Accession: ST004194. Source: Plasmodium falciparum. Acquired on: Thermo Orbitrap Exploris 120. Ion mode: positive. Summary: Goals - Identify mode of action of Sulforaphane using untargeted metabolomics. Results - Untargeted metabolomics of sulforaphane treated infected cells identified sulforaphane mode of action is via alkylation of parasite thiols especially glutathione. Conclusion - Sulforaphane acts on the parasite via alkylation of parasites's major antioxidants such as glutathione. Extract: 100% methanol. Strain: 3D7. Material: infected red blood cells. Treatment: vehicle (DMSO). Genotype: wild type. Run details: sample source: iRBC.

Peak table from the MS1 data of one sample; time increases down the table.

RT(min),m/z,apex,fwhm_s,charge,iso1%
8.81,439.183,7.4e5,16,-,-
8.83,190.107,3.5e5,77,-,-
8.83,342.265,2.4e5,7,-,-
8.84,423.183,1.6e6,67,-,-
8.84,174.112,1.6e6,13,1,9
8.84,760.312,6.2e5,19,-,-
8.84,184.064,4.4e5,13,-,-
8.84,388.157,3.5e5,15,-,-
8.84,172.116,3.2e5,28,-,-
8.84,102.055,3.0e5,16,-,-
8.84,447.714,2.6e5,13,-,-
8.84,454.368,2.4e5,9,-,-
8.84,258.116,2.4e5,14,-,-
8.84,170.140,2.4e5,107,-,-
8.84,789.675,2.3e5,23,-,-
8.84,340.774,2.3e5,10,-,-
8.86,70.065,8.6e5,6,-,-
8.86,214.099,7.1e5,49,1,25
8.86,760.424,5.7e5,15,-,-
8.86,227.183,3.7e5,13,-,-
8.86,855.601,3.3e5,10,-,-
8.86,244.129,2.4e5,16,-,-
8.87,104.053,9.4e5,13,-,-
8.87,247.129,5.1e5,26,-,-
8.87,895.424,4.5e5,11,-,-
8.87,454.848,3.4e5,20,-,-
8.87,187.099,2.2e5,14,-,-
8.89,515.225,8.0e5,15,1,24
8.89,245.186,7.9e5,40,-,-
8.89,361.146,3.7e5,12,-,-
8.90,162.112,1.9e6,13,1,8
8.90,274.158,3.7e5,15,-,-
8.90,187.115,3.6e5,19,-,-
8.90,471.220,3.1e5,15,-,-
8.90,788.544,2.8e5,36,-,-
8.90,356.143,2.3e5,15,-,-
8.92,894.420,1.1e6,13,-,-
8.92,765.228,6.9e5,14,1,48
8.92,191.103,4.6e5,17,-,-
8.92,229.182,3.2e5,19,-,-
8.92,559.334,3.1e5,16,-,-
8.92,164.092,2.7e5,24,-,-
8.92,335.164,2.7e5,17,-,-
8.92,685.085,2.7e5,6,-,-
8.92,698.545,2.6e5,18,-,-
8.93,133.032,1.8e6,13,-,-
8.93,453.327,8.3e5,103,-,-
8.93,212.089,7.0e5,15,-,-
8.93,497.337,4.3e5,147,-,-
8.93,684.783,4.2e5,8,-,-
8.93,284.160,2.8e5,16,-,-
8.95,70.065,1.4e6,5,-,-
8.95,74.096,1.1e6,46,-,-
8.95,399.199,8.3e5,15,-,-
8.95,206.101,4.6e5,22,-,-
8.96,188.105,8.9e5,17,-,-
8.96,234.097,3.6e5,21,-,-
8.98,334.161,1.5e6,15,-,-
8.98,70.065,1.4e6,14,-,-
8.98,187.112,1.0e6,8,-,-
8.98,340.273,6.7e5,16,2,40
8.98,187.100,5.3e5,8,-,-
8.98,186.112,3.8e5,15,-,-
8.98,227.183,3.5e5,12,-,-
8.98,221.113,2.9e5,19,-,-
8.98,295.129,2.6e5,21,-,-
8.99,187.113,1.1e6,15,-,-
8.99,413.276,9.7e5,15,-,-
8.99,857.379,5.0e5,15,1,53
8.99,684.582,4.3e5,13,-,-
8.99,472.232,3.8e5,19,-,-
8.99,526.372,3.8e5,5,-,-
8.99,315.159,3.3e5,47,-,-
8.99,454.368,2.5e5,11,-,-
8.99,400.191,2.5e5,14,-,-
8.99,302.565,2.2e5,8,-,-
9.01,187.102,7.9e5,17,-,-
9.01,217.110,3.3e5,18,-,-
9.01,148.097,3.1e5,15,-,-
9.04,446.225,3.6e5,14,-,-
9.04,257.124,2.8e5,16,-,-
9.06,205.118,1.0e6,14,-,-
9.06,343.296,3.3e5,71,-,-
9.07,429.210,1.2e6,16,1,13
9.07,212.088,6.4e5,16,-,-
9.07,340.246,6.0e5,24,2,44
9.07,217.111,5.1e5,15,-,-
9.07,498.231,4.0e5,16,-,-
9.07,227.168,3.5e5,22,-,-
9.07,331.254,2.9e5,15,-,-
9.07,217.128,2.5e5,11,-,-
9.07,578.274,2.4e5,84,-,-
9.09,217.124,4.8e5,19,-,-
9.09,820.267,3.4e5,17,1,66
9.09,760.758,2.9e5,8,-,-
9.09,443.287,2.7e5,25,-,-
9.09,174.128,2.5e5,41,-,-
9.09,432.155,2.4e5,13,-,-
9.10,371.265,4.8e5,58,-,-
9.10,430.202,2.4e5,24,-,-
9.10,471.293,2.3e5,15,-,-
9.12,213.123,1.3e6,99,-,-
9.12,288.203,8.6e5,20,1,20
9.12,416.185,7.3e5,15,-,-
9.12,227.168,3.3e5,13,-,-
9.12,172.133,3.1e5,15,-,-
9.12,760.201,2.5e5,19,-,-
9.13,720.320,6.2e5,13,-,-
9.13,340.272,6.0e5,9,2,43
9.13,413.298,2.3e5,19,-,-
9.15,127.073,7.9e5,13,-,-
9.15,104.107,4.4e5,7,-,-
9.15,236.150,4.4e5,16,-,-
9.15,300.278,4.0e5,17,-,-
9.15,349.274,3.2e5,15,-,-
9.15,259.202,2.2e5,84,-,-
9.16,260.197,7.4e5,17,-,-
9.16,684.482,5.7e5,21,-,-
9.16,362.086,2.9e5,15,-,-
9.16,262.103,2.6e5,10,-,-
9.18,352.117,2.4e5,15,-,-
9.19,189.123,5.6e5,15,-,-
9.21,471.285,3.2e5,13,-,-
9.21,810.133,2.9e5,15,-,-
9.21,778.540,2.6e5,7,-,-
9.22,270.145,1.2e6,23,-,-
9.22,418.291,9.2e5,103,-,-
9.22,413.790,4.9e5,46,-,-
9.22,428.276,4.0e5,42,-,-
9.22,760.869,3.3e5,26,-,-
9.22,310.176,2.9e5,16,-,-
9.22,223.634,2.6e5,12,-,-
9.24,684.382,5.1e5,19,-,-
9.24,679.550,4.8e5,82,-,-
9.24,227.183,4.0e5,21,-,-
9.24,760.759,3.1e5,5,-,-
9.25,160.097,1.3e6,13,-,-
9.25,455.180,5.8e5,12,-,-
9.25,684.581,5.4e5,7,-,-
9.27,276.196,1.5e6,152,-,-
9.27,74.096,1.2e6,14,-,-
9.27,227.677,1.1e6,114,-,-
9.27,95.060,1.1e6,76,-,-
9.27,366.133,8.2e5,16,-,-
9.27,212.089,7.5e5,16,-,-
9.27,244.093,7.4e5,13,-,-
9.27,100.112,6.7e5,153,-,-
9.27,224.113,2.4e5,13,-,-
9.28,127.050,1.8e6,16,-,-
9.28,246.091,7.8e5,16,-,-
9.28,129.102,7.6e5,16,-,-
9.28,257.153,5.4e5,19,-,-
9.28,112.050,4.2e5,11,-,-
9.28,389.812,2.9e5,16,-,-
9.30,438.202,4.0e5,16,-,-
9.31,348.773,7.8e5,43,-,-
9.31,684.684,4.0e5,9,-,-
9.31,855.351,3.3e5,8,-,-
9.31,201.087,3.0e5,36,-,-
9.31,791.563,3.0e5,15,-,-
9.31,342.265,3.0e5,24,-,-
9.31,300.159,2.7e5,16,-,-
9.31,293.136,2.6e5,13,-,-
9.31,950.822,2.4e5,15,-,-
9.33,218.113,6.0e5,20,-,-
9.33,200.103,2.6e5,15,-,-
9.34,177.087,6.5e5,20,-,-
9.34,192.123,3.5e5,16,-,-
9.34,684.883,2.9e5,10,-,-
9.34,717.468,2.7e5,29,-,-
9.34,453.377,2.6e5,14,-,-
9.36,340.273,6.3e5,16,-,-
9.39,453.323,9.5e5,234,-,-
9.39,212.088,9.0e5,26,-,-
9.39,204.087,8.8e5,27,-,-
9.39,340.246,7.8e5,25,2,40
9.39,145.097,4.8e5,64,-,-
9.39,855.475,4.1e5,7,-,-
9.39,285.743,2.4e5,26,-,-
9.39,314.220,2.3e5,9,-,-
9.39,111.055,2.2e5,26,-,-
9.40,424.186,1.0e6,21,-,-
9.40,245.150,2.3e5,108,-,-
9.42,222.112,8.4e5,104,-,-
9.42,502.312,4.1e5,11,-,-
9.43,131.090,2.4e6,5,-,-
9.43,745.256,1.1e6,13,-,-
9.43,74.096,1.1e6,5,-,-
9.43,248.124,3.6e5,16,-,-
9.43,698.255,3.5e5,65,-,-
9.43,227.168,3.2e5,12,-,-
9.48,746.259,5.6e5,13,1,34
9.48,356.255,5.3e5,15,-,-
9.48,276.728,3.5e5,50,-,-
9.48,582.423,3.4e5,11,-,-
9.48,235.080,3.2e5,33,-,-
9.50,172.133,2.3e6,4,-,-
9.50,247.129,1.8e6,16,1,12
9.50,464.218,8.5e5,15,1,21
9.50,340.273,5.9e5,32,-,-
9.50,227.183,3.6e5,28,-,-
9.50,402.144,3.4e5,19,-,-
9.50,331.254,3.0e5,6,-,-
9.50,454.367,2.4e5,6,-,-
9.51,84.081,2.4e6,13,1,10
9.51,146.081,5.1e5,12,-,-
9.51,186.076,3.2e5,25,-,-
9.51,278.123,3.1e5,14,-,-
9.53,176.128,1.9e6,13,1,9
9.53,149.128,6.8e5,49,-,-
9.53,198.089,5.1e5,17,-,-
9.53,229.182,3.7e5,24,-,-
9.53,684.783,2.7e5,27,-,-
9.53,222.097,2.6e5,22,-,-
9.53,434.207,2.4e5,12,-,-
9.53,717.313,2.3e5,13,-,-
9.54,220.634,1.1e6,19,2,20
9.54,112.087,9.9e5,154,-,-
9.54,506.225,4.6e5,11,-,-
9.54,244.079,4.0e5,22,-,-
9.54,472.251,3.8e5,13,-,-
9.54,147.076,3.3e5,17,-,-
9.54,162.076,2.5e5,49,-,-
9.56,332.076,1.1e6,14,-,-
9.56,571.309,5.6e5,13,-,-
9.56,211.180,4.2e5,101,-,-
9.56,227.169,3.2e5,13,-,-
9.57,453.360,9.0e5,96,-,-
9.57,440.262,8.2e5,17,1,20
9.57,212.100,7.2e5,17,-,-
9.57,189.123,5.1e5,13,-,-
9.57,614.181,3.8e5,39,-,-
9.57,329.174,3.1e5,14,-,-
9.57,300.203,2.8e5,24,-,-
9.57,216.123,2.7e5,38,-,-
9.57,231.170,2.5e5,23,-,-
9.57,680.554,2.2e5,11,-,-
9.57,796.590,2.2e5,16,-,-
9.59,445.165,7.9e5,34,-,-
9.59,375.224,3.8e5,17,-,-
9.59,207.098,3.4e5,16,-,-
9.59,226.180,2.9e5,72,-,-
9.59,526.874,2.6e5,56,-,-
9.59,510.379,2.3e5,9,-,-
9.60,274.092,5.7e5,19,-,-
9.60,633.262,4.3e5,14,-,-
9.60,223.075,2.9e5,12,-,-
9.60,768.554,2.8e5,29,-,-
9.60,656.253,2.4e5,56,-,-
9.60,525.172,2.3e5,7,-,-
9.62,428.178,1.3e6,11,1,23
9.62,194.085,7.8e5,64,-,-
9.62,159.113,2.7e5,10,-,-
9.62,391.183,2.6e5,16,-,-
9.62,351.244,2.3e5,7,-,-
9.63,73.084,7.5e5,12,-,-
9.63,301.151,7.2e5,14,-,-
9.63,500.297,4.2e5,12,1,35
9.63,300.155,3.1e5,16,-,-
9.63,365.207,2.8e5,57,-,-
9.63,198.149,2.8e5,71,-,-
9.65,343.306,2.5e5,16,-,-
9.65,722.310,2.4e5,10,-,-
9.66,245.186,8.1e5,44,-,-
9.66,570.423,4.1e5,13,-,-
9.66,174.039,3.0e5,15,-,-
9.66,855.725,2.3e5,7,-,-
9.68,512.239,3.8e5,13,-,-
9.68,243.109,2.9e5,17,-,-
9.68,526.874,2.5e5,5,-,-
9.68,555.179,2.2e5,15,-,-
9.69,152.057,2.2e6,14,1,5
9.69,244.191,2.2e5,11,-,-
9.71,278.117,1.7e6,25,1,15
9.71,74.096,1.3e6,16,-,-
9.71,244.129,1.1e6,15,1,12
9.71,212.089,8.4e5,18,-,-
9.71,760.424,4.6e5,8,-,-
9.71,684.482,4.5e5,9,-,-
9.71,453.316,3.6e5,6,-,-
9.73,340.246,7.8e5,31,2,40
9.73,227.168,4.5e5,27,-,-
9.73,202.217,4.0e5,48,-,-
9.74,160.097,4.8e5,16,-,-
9.76,116.073,1.7e6,11,-,-
9.76,118.075,8.0e5,13,-,-
9.76,116.064,4.6e5,7,-,-
9.76,116.077,3.3e5,12,-,-
9.77,498.281,4.0e5,16,-,-
9.79,116.068,1.1e6,13,-,-
9.79,194.118,9.6e5,94,-,-
9.79,116.066,5.5e5,11,-,-
9.79,117.077,4.2e5,8,-,-
9.79,842.345,3.1e5,10,1,75
9.79,496.204,2.9e5,14,-,-
9.79,479.271,2.3e5,23,-,-
9.80,342.239,1.1e6,10,1,16
9.80,513.126,8.6e5,15,1,20
9.80,117.068,7.5e5,12,-,-
9.80,267.120,5.2e5,13,-,-
9.80,225.131,5.1e5,53,-,-
9.80,488.297,5.0e5,11,-,-
9.80,370.164,2.5e5,10,-,-
9.80,219.019,2.3e5,13,-,-
9.82,173.092,1.4e6,16,-,-
9.82,446.261,7.3e5,17,-,-
9.82,170.092,6.1e5,21,-,-
9.82,231.134,4.7e5,15,-,-
9.82,257.067,3.3e5,15,-,-
9.82,474.104,3.0e5,12,-,-
9.83,103.123,4.2e5,59,-,-
9.83,729.245,2.7e5,13,-,-
9.83,124.039,2.5e5,18,-,-
9.85,687.201,2.7e5,16,-,-
9.86,247.058,4.6e5,15,-,-
9.86,855.225,3.6e5,5,2,59
9.86,318.130,3.6e5,16,-,-
9.86,855.350,3.4e5,11,-,-
9.86,384.180,3.0e5,16,-,-
9.86,245.113,2.9e5,14,-,-
9.86,322.107,2.6e5,13,-,-
9.88,684.683,6.1e5,5,-,-
9.88,476.374,3.7e5,7,-,-
9.88,252.144,2.7e5,32,-,-
9.89,223.634,6.4e5,16,-,-
9.89,412.797,3.7e5,13,-,-
9.89,466.189,2.9e5,22,-,-
9.89,827.265,2.7e5,98,-,-
9.91,256.082,1.2e6,13,1,9
9.91,191.103,2.5e5,15,-,-
9.92,340.273,6.8e5,42,-,-
9.94,207.124,3.6e5,36,-,-
9.94,279.159,2.3e5,57,-,-
9.95,760.646,4.0e5,16,-,-
9.97,275.160,9.4e5,14,1,16
9.97,340.246,7.0e5,23,-,-
9.97,234.108,5.8e5,17,-,-
9.97,256.090,2.3e5,12,-,-
9.98,200.176,1.7e6,17,-,-
9.98,74.096,1.3e6,15,-,-
9.98,453.370,4.1e5,125,-,-
9.98,227.168,3.8e5,49,-,-
9.98,213.178,3.6e5,26,-,-
9.98,227.169,3.3e5,5,-,-
9.98,259.092,3.0e5,15,-,-
9.98,86.071,2.8e5,36,-,-
10.00,203.103,1.2e6,13,-,-
10.00,119.126,4.3e5,41,-,-
10.01,538.218,8.8e5,10,1,20
10.01,395.215,6.4e5,25,-,-
10.01,349.118,6.2e5,24,-,-
10.01,366.133,4.6e5,12,-,-
10.01,414.191,3.8e5,12,-,-
10.01,303.166,3.5e5,14,-,-
10.01,414.162,3.4e5,13,-,-
10.01,161.092,2.9e5,44,-,-
10.01,289.049,2.5e5,18,-,-
10.01,340.774,2.4e5,19,-,-
10.01,352.118,2.4e5,13,-,-
10.03,276.728,3.8e5,14,-,-
10.03,289.164,3.2e5,6,-,-
10.03,378.151,3.1e5,11,-,-
10.03,201.179,2.3e5,17,-,-
10.05,703.500,5.1e5,28,-,-
10.06,489.267,1.3e6,15,1,22
10.06,250.051,1.2e6,25,-,-
10.06,144.102,7.8e5,14,-,-
10.06,331.254,3.0e5,38,-,-
10.08,341.764,1.4e6,154,-,-
10.08,290.135,8.2e5,15,-,-
10.08,235.080,2.9e5,24,-,-
10.08,328.127,2.4e5,11,-,-
10.09,136.076,9.6e5,14,-,-
10.09,798.254,4.8e5,11,-,-
10.09,760.758,4.2e5,6,-,-
10.09,680.013,2.7e5,8,-,-
10.09,855.601,2.5e5,13,-,-
10.11,361.208,3.7e5,27,-,-
10.11,514.299,3.6e5,13,-,-
10.11,340.748,2.8e5,24,-,-
10.12,393.169,5.2e5,16,-,-
10.12,684.582,4.2e5,6,-,-
10.12,633.180,4.0e5,17,-,-
10.12,419.295,2.5e5,37,-,-
10.14,165.055,2.0e6,15,1,11
10.14,797.251,9.4e5,13,-,-
10.14,760.313,4.4e5,10,-,-
10.14,571.312,3.7e5,12,-,-
10.14,453.376,3.0e5,27,-,-
10.14,340.774,2.7e5,10,-,-
10.14,260.149,2.4e5,23,-,-
10.14,454.367,2.3e5,15,-,-
10.14,340.282,2.3e5,25,-,-
10.14,350.268,2.2e5,12,-,-
10.14,422.106,2.2e5,8,-,-
10.15,457.269,1.8e6,13,1,20
10.15,270.120,9.4e5,14,1,16
10.15,274.187,3.7e5,13,-,-
10.15,453.316,3.5e5,35,-,-
10.15,314.085,3.1e5,12,-,-
